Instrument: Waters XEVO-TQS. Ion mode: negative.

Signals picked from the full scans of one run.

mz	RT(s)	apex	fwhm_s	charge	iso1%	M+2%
96.857	468	8.6e7	11	-	-	-
96.985	468	8.4e7	11	-	-	-
97.049	468	8.3e7	11	-	-	-
96.665	468	8.0e7	11	-	-	-
97.113	468	7.6e7	11	-	-	-
96.601	468	7.0e7	11	-	-	-
97.177	468	6.8e7	11	-	-	-
96.537	468	5.6e7	11	-	-	-
96.473	468	5.5e7	11	-	-	-
97.241	468	4.9e7	11	-	-	-
96.409	468	3.5e7	11	-	-	-
97.305	468	2.8e7	11	-	-	-
78.930	478	9.1e7	11	-	-	-
78.866	478	8.8e7	11	-	-	-
78.994	478	8.5e7	11	-	-	-
78.546	478	6.9e7	11	-	-	-
78.482	478	6.4e7	11	-	-	-
96.921	478	4.3e7	13	-	-	-
96.729	478	4.2e7	13	-	-	-
97.049	478	4.2e7	11	-	-	-
96.665	478	4.2e7	11	-	-	-
96.857	478	4.1e7	13	-	-	-
96.985	478	4.1e7	16	-	-	-
96.793	478	4.0e7	13	-	-	-
78.418	478	3.9e7	11	-	-	-
97.113	478	3.9e7	13	-	-	-
97.177	478	3.6e7	16	-	-	-
96.601	478	3.5e7	13	-	-	-
176.758	478	3.0e7	16	-	-	-
96.537	478	3.0e7	13	-	-	-
176.950	478	2.9e7	8	-	-	-
97.241	478	2.6e7	13	-	-	-
96.473	478	2.3e7	13	-	-	-
176.502	478	2.0e7	13	-	-	-
96.409	478	1.4e7	13	-	-	-
97.305	478	1.4e7	11	-	-	-
236.168	481	1.3e8	8	-	-	-
236.296	481	1.3e8	8	-	-	-
236.361	481	1.3e8	8	-	-	-
235.464	481	1.3e8	8	-	-	-
235.592	481	1.3e8	8	-	-	-
235.528	481	1.3e8	8	-	-	-
236.425	481	1.2e8	8	-	-	-
235.400	481	1.1e8	8	-	-	-
78.802	481	8.8e7	11	-	-	-
78.738	481	8.4e7	11	-	-	-
78.674	481	7.8e7	11	-	-	-
236.489	481	7.7e7	8	-	-	-
217.923	481	7.5e7	8	-	-	-
78.610	481	7.4e7	13	-	-	-
237.001	481	6.1e7	8	-	-	-
236.937	481	5.9e7	16	-	-	-
237.129	481	5.7e7	8	-	-	-
236.873	481	5.7e7	16	-	-	-
237.193	481	5.4e7	16	-	-	-
237.065	481	5.4e7	11	-	-	-
236.553	481	5.1e7	8	-	-	-
236.745	481	4.7e7	16	-	-	-
236.809	481	4.6e7	16	-	-	-
236.681	481	4.5e7	16	-	-	-
237.257	481	4.4e7	8	-	-	-
236.617	481	4.1e7	16	-	-	-
115.168	481	4.0e7	13	-	-	-
218.307	481	3.8e7	8	-	-	-
217.475	481	3.5e7	13	-	-	-
238.025	481	3.4e7	11	-	-	-
115.232	481	3.3e7	11	-	-	-
237.705	481	3.1e7	8	-	-	-
237.897	481	3.0e7	8	-	-	-
237.321	481	2.8e7	8	-	-	-
115.296	481	2.5e7	11	-	-	-
237.513	481	2.2e7	8	-	-	-
235.976	483	1.3e8	8	-	-	-
236.040	483	1.3e8	8	-	-	-
236.104	483	1.3e8	8	-	-	-
236.232	483	1.3e8	8	-	-	-
235.912	483	1.3e8	8	-	-	-
235.848	483	1.3e8	8	-	-	-
235.656	483	1.3e8	8	-	-	-
235.720	483	1.3e8	8	-	-	-
235.784	483	1.3e8	8	-	-	-
116.897	489	1.7e7	18	-	-	-
196.924	494	7.4e7	11	-	-	-
196.860	494	7.3e7	11	-	-	-
197.052	494	7.2e7	13	-	-	-
196.796	494	7.0e7	11	-	-	-
196.988	494	6.8e7	11	-	-	-
197.116	494	6.0e7	11	-	-	-
196.732	494	6.0e7	13	-	-	-
196.604	494	5.9e7	13	-	-	-
196.668	494	5.6e7	13	-	-	-
197.180	494	5.3e7	11	-	-	-
196.540	494	4.6e7	13	-	-	-
196.476	494	3.9e7	13	-	-	-
197.372	494	1.5e7	16	-	-	-
190.970	499	3.5e7	11	-	-	-
191.226	499	3.3e7	11	-	-	-
191.098	499	3.3e7	11	-	-	-
191.162	499	3.2e7	13	-	-	-
190.906	499	3.2e7	11	-	-	-
